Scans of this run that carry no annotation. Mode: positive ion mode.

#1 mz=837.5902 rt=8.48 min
BEGIN PEAKS
peak 89.0640 2
peak 101.1016 3
peak 177.1108 3
peak 223.0489 2
peak 285.2441 3
peak 299.2535 2
peak 537.4892 4
peak 538.4844 3
peak 628.0184 2
peak 837.5887 100
END PEAKS

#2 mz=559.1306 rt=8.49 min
BEGIN PEAKS
peak 107.0843 16
peak 122.0630 15
peak 130.0797 16
peak 184.8889 16
peak 223.0616 20
peak 301.2092 81
peak 327.2500 15
peak 374.8957 15
peak 557.3762 18
peak 559.1291 100
END PEAKS

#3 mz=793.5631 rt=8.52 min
BEGIN PEAKS
peak 89.0603 2
peak 166.0918 2
peak 180.1195 2
peak 198.9717 3
peak 406.3282 2
peak 409.2595 2
peak 523.4761 2
peak 552.5226 2
peak 791.5701 2
peak 793.5639 100
END PEAKS

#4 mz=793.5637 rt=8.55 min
BEGIN PEAKS
peak 166.0994 5
peak 283.0955 5
peak 322.3920 5
peak 406.3230 7
peak 415.9338 5
peak 428.3044 5
peak 458.8174 6
peak 551.4911 5
peak 739.4476 6
peak 793.5637 100
END PEAKS

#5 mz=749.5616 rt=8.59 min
BEGIN PEAKS
peak 145.1240 4
peak 186.1254 4
peak 195.0093 24
peak 196.0132 7
peak 197.0116 4
peak 351.2601 4
peak 552.5333 4
peak 746.5291 7
peak 747.5306 6
peak 749.5582 100
END PEAKS

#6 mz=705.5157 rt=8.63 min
BEGIN PEAKS
peak 81.0689 2
peak 93.0672 2
peak 191.1199 2
peak 203.0577 2
peak 345.2057 2
peak 349.2307 2
peak 351.2502 3
peak 406.3392 2
peak 537.4896 3
peak 705.5159 100
END PEAKS

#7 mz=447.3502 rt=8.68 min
BEGIN PEAKS
peak 110.1346 4
peak 112.0181 3
peak 166.0804 5
peak 185.0478 4
peak 282.2756 5
peak 323.2809 3
peak 385.2852 4
peak 409.8695 4
peak 433.3250 3
peak 447.3502 100
END PEAKS

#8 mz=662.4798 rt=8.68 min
BEGIN PEAKS
peak 247.1983 5
peak 258.0382 6
peak 273.1992 6
peak 292.0010 5
peak 302.3085 6
peak 332.9345 6
peak 447.3532 6
peak 507.2666 6
peak 646.0327 6
peak 662.4812 100
END PEAKS

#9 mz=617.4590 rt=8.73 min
BEGIN PEAKS
peak 177.1083 5
peak 204.0889 5
peak 233.1392 2
peak 278.9001 2
peak 430.7768 2
peak 475.9886 3
peak 477.9801 5
peak 540.0052 2
peak 558.0197 2
peak 617.4600 100
END PEAKS

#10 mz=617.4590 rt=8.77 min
BEGIN PEAKS
peak 104.0696 18
peak 124.0788 19
peak 135.0071 21
peak 343.0917 17
peak 353.2662 18
peak 519.4205 18
peak 540.0110 35
peak 556.7434 20
peak 558.0150 25
peak 617.4559 100
END PEAKS

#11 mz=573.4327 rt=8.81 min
BEGIN PEAKS
peak 101.0997 9
peak 136.0670 8
peak 184.9771 9
peak 351.2513 14
peak 363.2595 9
peak 395.9016 10
peak 404.2116 11
peak 413.2744 10
peak 542.0334 9
peak 573.4343 100
END PEAKS

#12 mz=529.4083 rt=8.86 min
BEGIN PEAKS
peak 113.1015 7
peak 133.0897 6
peak 158.9630 7
peak 199.0033 7
peak 200.0029 7
peak 203.0671 7
peak 434.2495 6
peak 462.9185 7
peak 502.1727 6
peak 529.4063 100
END PEAKS

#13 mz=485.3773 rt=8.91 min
BEGIN PEAKS
peak 90.9765 8
peak 156.0414 8
peak 184.8931 14
peak 186.8907 8
peak 256.0875 8
peak 286.2716 8
peak 312.8476 8
peak 343.2202 11
peak 481.9332 7
peak 485.3827 100
END PEAKS

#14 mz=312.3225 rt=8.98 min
BEGIN PEAKS
peak 88.0714 14
peak 102.0883 15
peak 132.0901 15
peak 143.1013 15
peak 230.1411 15
peak 268.2994 20
peak 271.1627 14
peak 298.0430 21
peak 310.3077 15
peak 312.3244 100
END PEAKS

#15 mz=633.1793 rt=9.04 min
BEGIN PEAKS
peak 153.0900 7
peak 225.0553 6
peak 286.0256 7
peak 329.2576 27
peak 345.2347 7
peak 356.0819 7
peak 357.0791 8
peak 358.0837 7
peak 439.4044 9
peak 633.1777 100
END PEAKS

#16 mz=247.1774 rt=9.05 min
BEGIN PEAKS
peak 83.0620 12
peak 107.0639 25
peak 108.0665 9
peak 109.1053 10
peak 124.0912 100
peak 125.0942 19
peak 126.1031 10
peak 148.0933 38
peak 165.1192 10
peak 200.0681 10
END PEAKS

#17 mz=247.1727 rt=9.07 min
BEGIN PEAKS
peak 107.0630 23
peak 107.0910 12
peak 112.9689 12
peak 124.0903 100
peak 125.0917 20
peak 148.0894 35
peak 165.1162 12
peak 165.9624 11
peak 189.1185 9
peak 190.0967 11
END PEAKS

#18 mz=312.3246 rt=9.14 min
BEGIN PEAKS
peak 102.0886 11
peak 107.0592 10
peak 124.1247 11
peak 130.1245 11
peak 149.1288 9
peak 175.1263 9
peak 186.1895 10
peak 217.8534 9
peak 255.1490 11
peak 312.3261 100
END PEAKS

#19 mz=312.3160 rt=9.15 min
BEGIN PEAKS
peak 102.0869 14
peak 109.0981 12
peak 123.1103 12
peak 200.1963 14
peak 229.1546 12
peak 272.1404 11
peak 298.1968 11
peak 307.9628 11
peak 310.2100 11
peak 312.3155 100
END PEAKS

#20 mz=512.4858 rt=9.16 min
BEGIN PEAKS
peak 102.0903 12
peak 111.1103 12
peak 256.2563 100
peak 257.2605 30
peak 258.2569 13
peak 274.2635 33
peak 283.2540 91
peak 284.2631 14
peak 327.2164 13
peak 512.4898 76
END PEAKS

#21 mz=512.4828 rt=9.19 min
BEGIN PEAKS
peak 180.8725 6
peak 228.2203 8
peak 256.2545 100
peak 257.2576 20
peak 274.2600 8
peak 283.2516 60
peak 284.2569 12
peak 311.2805 6
peak 327.2144 7
peak 512.4811 43
END PEAKS

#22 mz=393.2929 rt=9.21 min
BEGIN PEAKS
peak 107.0625 8
peak 149.0209 100
peak 149.0646 7
peak 150.0241 18
peak 167.0878 8
peak 184.9749 9
peak 230.1352 9
peak 281.1725 15
peak 333.1778 8
peak 393.2926 45
END PEAKS

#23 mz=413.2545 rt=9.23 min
BEGIN PEAKS
peak 78.0888 9
peak 119.0910 12
peak 171.0020 13
peak 189.0119 55
peak 299.2567 13
peak 301.1310 48
peak 302.1399 23
peak 410.4648 9
peak 411.4615 18
peak 413.2526 100
END PEAKS

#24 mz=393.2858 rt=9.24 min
BEGIN PEAKS
peak 73.0485 5
peak 120.0802 4
peak 149.0190 100
peak 150.0219 15
peak 167.0312 6
peak 240.8691 5
peak 281.1600 9
peak 391.2554 6
peak 391.3058 5
peak 393.2846 15
END PEAKS

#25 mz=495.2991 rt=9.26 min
BEGIN PEAKS
peak 127.1108 6
peak 131.0405 5
peak 184.8870 6
peak 205.1067 6
peak 210.0962 6
peak 248.9046 6
peak 269.3032 7
peak 295.1006 6
peak 493.3401 6
peak 495.2985 100
END PEAKS

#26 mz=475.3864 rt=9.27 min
BEGIN PEAKS
peak 147.1140 15
peak 171.0109 20
peak 249.0704 24
peak 305.1314 26
peak 310.3049 34
peak 361.1951 34
peak 368.2245 16
peak 415.1394 15
peak 473.3008 16
peak 475.3876 100
END PEAKS

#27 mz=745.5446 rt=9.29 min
BEGIN PEAKS
peak 117.0961 6
peak 195.0150 100
peak 196.0164 10
peak 371.2710 5
peak 447.3293 6
peak 475.2679 6
peak 525.8891 7
peak 551.5399 18
peak 552.5436 7
peak 745.5428 19
END PEAKS

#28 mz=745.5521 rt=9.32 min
BEGIN PEAKS
peak 124.0936 7
peak 131.0993 6
peak 177.0049 6
peak 195.0178 100
peak 409.2931 6
peak 505.3740 7
peak 551.5430 17
peak 552.5453 9
peak 573.5263 6
peak 745.5568 22
END PEAKS

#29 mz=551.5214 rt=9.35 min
BEGIN PEAKS
peak 95.0872 26
peak 109.1038 33
peak 111.1222 24
peak 123.1256 24
peak 124.1292 21
peak 180.1961 20
peak 182.9983 19
peak 485.9546 19
peak 531.9251 19
peak 551.5192 100
END PEAKS

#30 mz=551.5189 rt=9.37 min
BEGIN PEAKS
peak 95.0875 65
peak 99.0782 35
peak 123.1235 34
peak 136.0686 51
peak 137.0796 54
peak 151.1560 49
peak 184.8959 44
peak 331.2284 39
peak 343.2276 38
peak 551.5220 100
END PEAKS

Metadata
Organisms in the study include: Staphylococcus aureus, Staphylococcus haemolyticus, Acinetobacter pittii, Pantoea conspicua
Acquired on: maXis
Preparation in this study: 50% MeOH extraction of bacterial isolates; C18 reversed-phase UHPLC, Bruker maXis Impact QTOF, positive mode LC-MS/MS, 5 uL injection.
Material: bacterial isolate extract
Extract: 50% methanol
Method: C18 reversed phase, positive mode, maXis Impact
Study: Metabolome vs Metagenome Project
Accession: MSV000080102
